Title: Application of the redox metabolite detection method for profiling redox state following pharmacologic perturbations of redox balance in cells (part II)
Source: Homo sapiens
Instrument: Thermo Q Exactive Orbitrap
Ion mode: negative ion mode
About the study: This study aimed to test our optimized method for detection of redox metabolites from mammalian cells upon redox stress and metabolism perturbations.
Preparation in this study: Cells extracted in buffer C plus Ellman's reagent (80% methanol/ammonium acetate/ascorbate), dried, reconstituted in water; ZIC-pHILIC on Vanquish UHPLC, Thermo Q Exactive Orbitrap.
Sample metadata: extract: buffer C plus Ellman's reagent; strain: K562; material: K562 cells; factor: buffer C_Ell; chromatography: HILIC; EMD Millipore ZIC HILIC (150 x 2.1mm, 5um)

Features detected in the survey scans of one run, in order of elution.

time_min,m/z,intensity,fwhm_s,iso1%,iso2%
9.10,356.151,7.8e4,9,-,-
9.10,254.034,7.2e4,11,-,-
9.10,286.981,7.2e4,6,-,-
9.10,245.078,7.0e4,6,-,-
9.10,333.047,7.0e4,9,-,-
9.10,370.100,6.8e4,4,-,-
9.10,307.115,6.8e4,6,-,-
9.10,327.058,6.3e4,6,-,-
9.10,275.013,6.1e4,6,-,-
9.10,326.188,5.6e4,19,-,-
9.12,316.035,4.3e5,10,3,-
9.12,363.075,3.3e5,6,-,-
9.12,283.265,1.7e5,34,-,-
9.12,341.073,8.9e4,9,-,-
9.14,167.044,8.7e5,11,-,-
9.14,218.067,6.6e5,11,-,-
9.14,382.063,4.2e5,6,6,-
9.14,339.058,2.6e5,6,-,-
9.14,366.041,2.5e5,15,-,-
9.14,292.059,2.2e5,8,-,-
9.14,190.008,2.1e5,9,-,-
9.14,297.883,1.7e5,9,-,-
9.14,295.885,1.5e5,10,-,-
9.14,390.050,1.2e5,6,-,-
9.14,558.066,1.2e5,10,-,-
9.14,223.029,1.1e5,6,-,-
9.14,357.027,9.5e4,6,-,-
9.14,257.078,8.2e4,6,-,-
9.14,353.994,8.1e4,19,-,-
9.14,309.110,7.7e4,6,-,-
9.14,392.053,7.3e4,4,-,-
9.14,314.019,7.0e4,6,-,-
9.14,349.059,6.6e4,6,-,-
9.14,330.041,6.0e4,6,-,-
9.14,334.046,5.9e4,6,-,-
9.14,298.024,5.7e4,13,-,-
9.16,375.038,4.0e5,11,6,-
9.16,506.097,1.6e5,10,43,-
9.17,146.059,6.5e5,9,-,-
9.17,109.041,3.9e5,11,-,-
9.17,343.077,3.1e5,6,-,-
9.17,478.069,2.2e5,10,-,-
9.17,313.062,2.1e5,15,-,-
9.17,241.218,1.4e5,12,-,-
9.17,321.014,1.0e5,4,-,-
9.17,273.000,8.7e4,21,-,-
9.21,341.052,7.6e5,11,-,-
9.21,251.018,2.7e5,12,-,-
9.21,220.179,2.7e5,35,-,-
9.21,227.202,2.1e5,39,-,-
9.21,393.048,2.1e5,6,-,-
9.21,235.170,2.0e5,6,-,-
9.21,257.981,1.9e5,8,-,-
9.24,125.007,8.9e5,13,-,-
9.24,514.019,2.8e5,17,-,-
9.24,432.674,2.6e5,9,-,-
9.28,79.957,6.7e5,11,-,-
9.28,354.065,5.8e5,13,-,-
9.31,624.069,7.8e5,10,8,10
9.31,83.014,7.8e5,39,-,-
9.31,549.058,5.1e5,17,-,-
9.33,521.034,1.6e5,19,-,-
9.33,498.042,8.8e4,21,-,-
9.33,646.052,7.6e4,17,-,-
9.33,300.026,6.9e4,13,-,-
9.33,335.096,5.9e4,28,-,-
9.33,359.168,5.6e4,15,-,-
9.35,73.029,9.5e5,64,-,-
9.35,86.001,9.1e5,17,-,-
9.35,174.708,7.7e5,11,-,-
9.35,350.050,6.5e5,13,-,-
9.35,375.015,4.3e5,13,-,-
9.37,389.015,8.0e4,19,-,-
9.40,231.062,6.0e5,11,3,-
9.40,351.029,1.1e5,13,-,-
9.40,351.093,6.4e4,13,-,-
9.44,361.047,9.3e4,21,-,-
9.44,386.113,5.8e4,24,-,-
9.46,535.027,6.7e5,27,-,-
9.46,351.035,5.9e5,15,-,-
9.46,261.073,5.7e5,10,4,-
9.46,393.014,5.4e5,6,6,-
9.46,396.961,3.8e5,6,-,-
9.46,520.036,3.2e5,6,-,-
9.46,376.006,3.2e5,9,-,-
9.48,565.038,4.2e5,18,17,-
9.48,487.201,1.3e5,21,21,-
9.48,501.217,8.7e4,21,-,-
9.48,389.003,6.2e4,21,-,-
9.49,253.002,6.0e5,9,-,-
9.49,603.085,4.3e5,9,-,-
9.49,225.099,4.1e5,6,-,-
9.49,237.125,3.2e5,6,-,-
9.49,371.084,3.0e5,6,-,-
9.49,478.069,3.0e5,9,50,-
9.49,529.087,3.0e5,9,13,-
9.49,366.041,2.5e5,6,-,-
9.49,334.072,2.0e5,9,-,-
9.51,571.055,1.3e5,11,17,-
9.51,663.153,1.2e5,11,27,-
9.51,685.138,7.2e4,9,-,-
9.51,372.032,6.1e4,13,-,-
9.51,573.032,5.9e4,11,-,-
9.53,182.009,7.4e5,11,-,-
9.53,197.007,6.2e5,9,-,-
9.53,138.020,4.1e5,13,-,-
9.53,373.028,3.0e5,11,9,-
9.53,305.052,2.0e5,11,7,-
9.53,255.995,1.9e5,11,-,-
9.53,379.070,1.8e5,6,-,-
9.53,324.094,1.8e5,6,-,-
9.53,350.976,1.7e5,6,-,-
9.53,349.042,1.6e5,11,-,-
9.53,391.033,1.5e5,13,-,-
9.53,545.052,1.5e5,6,-,-
9.53,550.062,1.4e5,19,-,-
9.53,504.058,1.3e5,6,-,-
9.55,639.155,8.3e4,6,-,-
9.56,483.106,6.7e5,7,5,-
9.56,375.038,2.8e5,10,-,-
9.56,283.265,2.8e5,6,-,-
9.56,536.030,2.2e5,6,-,-
9.56,537.022,1.8e5,6,-,-
9.56,556.106,1.7e5,9,-,-
9.56,277.057,1.6e5,17,-,-
9.56,412.064,1.6e5,6,-,-
9.56,364.992,1.5e5,65,-,-
9.56,393.049,1.4e5,11,-,-
9.56,234.992,1.4e5,19,-,-
9.56,389.050,1.4e5,6,-,-
9.56,502.220,1.0e5,4,-,-
9.60,134.047,7.4e5,13,-,-
9.60,195.051,6.7e5,17,-,-
9.60,154.062,6.6e5,39,-,-
9.60,154.999,2.4e5,9,-,-
9.60,227.202,2.4e5,74,-,-
9.60,161.009,2.2e5,9,-,-
9.60,175.005,2.1e5,11,-,-
9.60,550.118,1.6e5,6,-,-
9.60,397.130,1.4e5,6,6,-
9.60,113.036,1.3e5,19,-,-
9.60,309.019,1.1e5,6,-,-
9.60,295.885,1.1e5,6,-,-
9.60,346.057,9.9e4,6,-,-
9.60,297.883,8.8e4,6,-,-
9.60,365.995,8.5e4,6,-,-
9.60,397.000,8.3e4,6,-,-
9.60,264.109,8.1e4,6,-,-
9.60,533.115,7.5e4,6,-,-
9.62,690.174,3.4e5,12,32,7
9.62,339.058,1.9e5,7,-,-
9.64,717.193,7.7e5,11,-,-
9.64,307.074,4.3e5,12,-,-
9.64,287.102,3.3e5,6,-,-
9.64,130.088,2.5e5,26,-,-
9.64,257.091,2.2e5,9,-,-
9.64,314.113,1.8e5,6,-,-
9.64,573.149,1.7e5,9,13,-
9.64,229.959,1.5e5,11,-,-
9.64,328.128,1.4e5,9,-,-
9.64,265.020,1.1e5,6,-,-
9.64,458.903,8.7e4,6,-,-
9.64,383.048,8.4e4,6,-,-
9.64,666.175,7.7e4,11,-,-
9.64,286.060,7.4e4,6,-,-
9.64,333.019,7.2e4,6,-,-
9.64,394.053,6.9e4,6,-,-
9.65,397.115,4.8e5,10,16,-
9.65,492.869,1.1e5,9,-,-
9.67,218.036,5.1e5,13,-,-
9.67,123.993,4.1e5,15,-,-
9.67,200.069,3.3e5,13,-,-
9.67,724.227,3.2e5,9,-,-
9.67,900.261,2.9e5,11,-,-
9.67,322.079,2.9e5,7,-,-
9.67,122.033,2.7e5,15,-,-
9.67,185.969,2.7e5,17,-,-
9.67,110.985,2.3e5,9,-,-
9.67,213.017,2.0e5,13,-,-
9.67,244.072,1.6e5,6,-,-
9.67,251.052,1.5e5,6,-,-
9.67,534.159,1.4e5,6,-,-
9.67,241.218,1.3e5,17,-,-
9.67,256.236,1.3e5,15,-,-
9.67,337.042,1.1e5,9,-,-
9.67,356.075,9.5e4,6,-,-
9.67,337.129,8.9e4,6,-,-
9.67,289.030,8.7e4,6,-,-
9.67,294.052,8.3e4,9,-,-
9.67,269.249,8.1e4,9,-,-
9.67,362.994,8.1e4,6,-,-
9.67,351.111,7.3e4,6,-,-
9.67,273.085,7.1e4,6,-,-
9.67,257.982,6.6e4,6,-,-
9.67,435.092,6.5e4,4,-,-
9.67,449.108,6.5e4,9,-,-
9.67,426.937,6.4e4,6,-,-
9.67,320.063,5.8e4,4,-,-
9.69,365.126,7.7e5,10,12,1
9.69,688.215,7.1e5,9,22,4
9.69,220.033,2.1e5,7,-,-
9.69,242.080,1.2e5,9,-,-
9.71,695.249,1.0e6,7,16,4
9.71,146.052,8.8e5,9,-,-
9.71,174.033,8.6e5,9,-,-
9.71,167.035,7.7e5,13,-,-
9.71,505.144,5.7e5,10,20,-
9.71,514.138,5.4e5,10,-,-
9.71,226.049,5.3e5,11,-,-
9.71,337.094,4.8e5,10,3,-
9.71,351.094,4.6e5,10,4,-
9.71,533.139,3.6e5,7,32,-
9.71,871.282,3.4e5,9,-,-
9.71,114.056,2.8e5,69,-,-
9.71,98.974,2.8e5,15,-,-
9.71,281.249,2.7e5,15,-,-
9.71,306.051,2.5e5,5,-,-
9.71,228.064,2.2e5,11,-,-
9.71,297.048,2.0e5,7,-,-
9.71,374.087,1.8e5,12,-,-
9.71,338.074,1.8e5,6,-,-
9.71,445.092,1.6e5,9,-,-
9.71,476.166,1.5e5,6,-,-
9.71,135.045,1.4e5,15,-,-
9.71,264.161,1.4e5,15,-,-
9.71,421.227,1.2e5,6,-,-
9.71,353.080,1.0e5,6,-,-
9.71,312.086,1.0e5,11,-,-
9.71,220.147,9.1e4,6,-,-
9.71,226.018,8.6e4,6,-,-
9.71,687.230,8.4e4,4,-,-
9.71,243.075,8.3e4,6,-,-
9.71,520.160,8.1e4,6,-,-
9.71,460.899,7.9e4,6,-,-
9.71,442.125,7.5e4,6,-,-
9.71,278.047,7.1e4,6,-,-
9.71,261.150,7.0e4,6,-,-
9.73,659.234,3.1e5,9,31,-
9.73,357.108,1.7e5,10,-,-
9.74,156.030,9.6e5,13,-,-
9.74,168.028,7.2e5,13,-,-
9.74,112.040,5.4e5,13,-,-
9.74,152.060,5.2e5,9,-,-
9.74,147.043,4.8e5,11,-,-
9.74,131.054,3.4e5,11,-,-
9.74,220.179,2.7e5,178,-,-
9.74,512.179,1.4e5,6,-,-
9.74,229.060,1.4e5,6,-,-
9.74,129.056,1.3e5,158,-,-
9.74,245.056,1.3e5,13,-,-
9.74,484.148,1.0e5,9,-,-
9.74,244.076,8.8e4,6,-,-
9.74,489.118,7.3e4,9,-,-
9.76,315.081,4.6e5,10,14,-
9.78,175.019,9.1e5,13,-,-
9.78,131.083,6.9e5,13,-,-
9.78,174.089,6.4e5,13,-,-
9.78,174.035,5.1e5,9,-,-
9.78,344.061,2.6e5,14,-,-
9.78,343.077,1.5e5,9,-,-
9.78,357.155,1.1e5,6,-,-
9.78,353.054,1.1e5,9,-,-
9.78,239.060,1.1e5,6,-,-
9.78,239.140,7.8e4,6,-,-
9.78,681.218,6.4e4,9,-,-
9.81,171.139,2.9e5,551,-,-
9.81,235.122,1.6e5,61,-,-
9.81,342.558,1.3e5,7,-,-
9.81,365.037,1.1e5,6,-,-
9.81,269.249,1.1e5,6,-,-
9.81,250.145,9.1e4,22,-,-
9.81,366.068,9.0e4,6,-,-
9.81,247.094,8.4e4,6,-,-
9.81,343.127,7.2e4,6,-,-
9.81,331.117,7.0e4,11,-,-
9.81,482.039,6.6e4,4,-,-
9.83,508.055,5.7e4,18,-,-
9.85,267.072,6.4e5,11,15,-
9.85,869.193,3.5e5,13,-,-
9.85,160.062,3.5e5,11,-,-
9.85,481.040,2.4e5,16,34,-
9.85,381.543,2.0e5,7,41,-
9.85,503.005,1.7e5,15,-,-
9.85,300.049,1.6e5,15,-,-
9.85,235.171,1.5e5,13,-,-
9.85,284.055,1.5e5,6,-,-
9.85,862.160,1.4e5,9,-,-
9.85,343.092,1.3e5,9,-,-
9.85,393.049,1.3e5,18,-,-
9.85,295.885,1.2e5,6,-,-
9.85,360.047,1.2e5,11,-,-
9.85,161.009,1.1e5,52,-,-
9.85,491.128,1.0e5,9,-,-
9.85,301.066,7.9e4,9,-,-
9.85,350.050,7.7e4,6,-,-
9.85,253.002,7.4e4,13,-,-
9.85,389.013,6.9e4,13,-,-
9.85,406.009,6.2e4,9,-,-
9.87,443.105,1.3e5,9,-,-
9.89,315.097,2.6e5,10,-,-
9.89,369.057,2.5e5,11,-,-
9.89,108.004,2.3e5,21,-,-
9.89,153.990,2.1e5,9,-,-
9.89,205.529,1.6e5,11,-,-
9.89,304.047,1.5e5,13,-,-
9.89,206.031,1.4e5,11,-,-
9.89,214.084,1.4e5,13,-,-
9.89,390.037,1.2e5,9,-,-
9.89,254.079,9.8e4,9,-,-
9.89,169.062,9.5e4,11,-,-
9.89,307.115,9.1e4,13,-,-
9.89,454.572,9.1e4,6,-,-
9.89,334.126,8.9e4,11,-,-
9.89,127.051,8.1e4,15,-,-
9.89,76.017,8.0e4,9,-,-
9.89,303.012,6.0e4,15,-,-
9.89,480.094,5.7e4,4,-,-
9.90,375.038,4.3e5,14,-,-
9.90,330.045,1.0e5,11,-,-
9.90,374.042,9.6e4,16,-,-
9.90,323.063,8.6e4,16,-,-
9.92,88.040,6.0e5,26,-,-
9.92,197.057,5.5e5,13,-,-
9.92,123.999,5.0e5,17,-,-
9.92,137.041,4.3e5,13,-,-
9.92,226.084,3.9e5,13,-,-
9.92,412.065,3.9e5,12,19,-
9.92,260.071,3.6e5,11,16,-
9.92,391.033,3.2e5,16,-,-
9.92,308.063,2.5e5,10,-,-
9.92,105.997,1.8e5,13,-,-
9.92,84.009,1.8e5,180,-,-
9.92,708.107,1.8e5,13,-,-
9.92,154.996,1.7e5,11,-,-
9.92,171.103,1.7e5,178,-,-
9.92,507.047,1.6e5,7,-,-
9.92,125.766,1.6e5,13,-,-
9.92,88.004,1.5e5,139,-,-
9.92,202.036,1.5e5,9,-,-
9.92,628.073,1.4e5,11,-,-
9.92,151.994,1.3e5,15,-,-
9.92,193.024,1.2e5,15,-,-
9.92,179.046,1.1e5,13,-,-
9.92,197.007,1.0e5,13,-,-
9.92,541.001,9.4e4,10,-,-
9.92,143.046,9.0e4,9,-,-
9.92,473.081,8.9e4,14,-,-
9.92,337.079,8.6e4,11,-,-
9.92,257.982,7.5e4,15,-,-
9.92,185.082,7.1e4,9,-,-
9.92,321.047,7.1e4,6,-,-
9.92,270.073,7.1e4,13,-,-
9.92,678.083,6.5e4,6,-,-
9.92,394.053,6.3e4,11,-,-
9.92,502.753,5.6e4,10,-,-
9.94,459.066,2.3e5,12,-,-
9.94,354.073,1.4e5,10,-,-
9.96,272.054,9.3e5,12,10,-
9.96,525.037,8.6e5,13,15,8
9.96,75.009,7.6e5,15,-,-
9.96,675.073,5.9e5,9,30,10
9.96,286.051,2.7e5,13,-,-
9.96,363.034,2.5e5,15,15,-
9.96,252.022,1.8e5,14,-,-
9.96,343.021,1.5e5,9,-,-
9.96,466.003,1.3e5,12,-,-
9.96,160.008,1.3e5,11,-,-
9.96,151.040,1.3e5,56,-,-
9.96,287.050,1.2e5,9,-,-
9.96,98.967,1.1e5,13,-,-
9.96,320.063,9.2e4,14,-,-
9.96,160.026,7.9e4,9,-,-
9.96,220.147,6.4e4,6,-,-
9.96,489.076,5.8e4,12,-,-
9.98,381.045,5.7e4,11,-,-
9.99,446.034,5.0e5,12,19,7
9.99,154.013,2.6e5,6,-,-
9.99,229.012,2.5e5,10,-,-
9.99,199.991,2.2e5,15,-,-
9.99,233.155,1.9e5,183,17,-
9.99,502.024,1.5e5,17,-,-
9.99,187.098,9.4e4,45,-,-
9.99,200.986,9.0e4,13,-,-
9.99,121.041,8.5e4,45,-,-
9.99,290.968,8.4e4,5,-,-
9.99,275.041,7.5e4,22,-,-
9.99,229.029,6.3e4,6,-,-
9.99,261.150,6.2e4,6,-,-
9.99,376.042,5.5e4,15,-,-
10.01,435.079,6.5e5,15,21,-
10.01,346.056,3.4e5,21,-,-
10.03,382.043,1.7e5,10,-,-
10.03,447.992,1.5e5,15,9,-
10.03,98.025,1.1e5,28,-,-
10.03,304.079,1.0e5,6,-,-
10.03,142.999,9.5e4,35,-,-
10.03,335.063,7.4e4,10,-,-
10.03,213.186,7.2e4,9,-,-
10.03,249.171,5.7e4,6,-,-
10.05,487.101,1.9e5,10,10,-
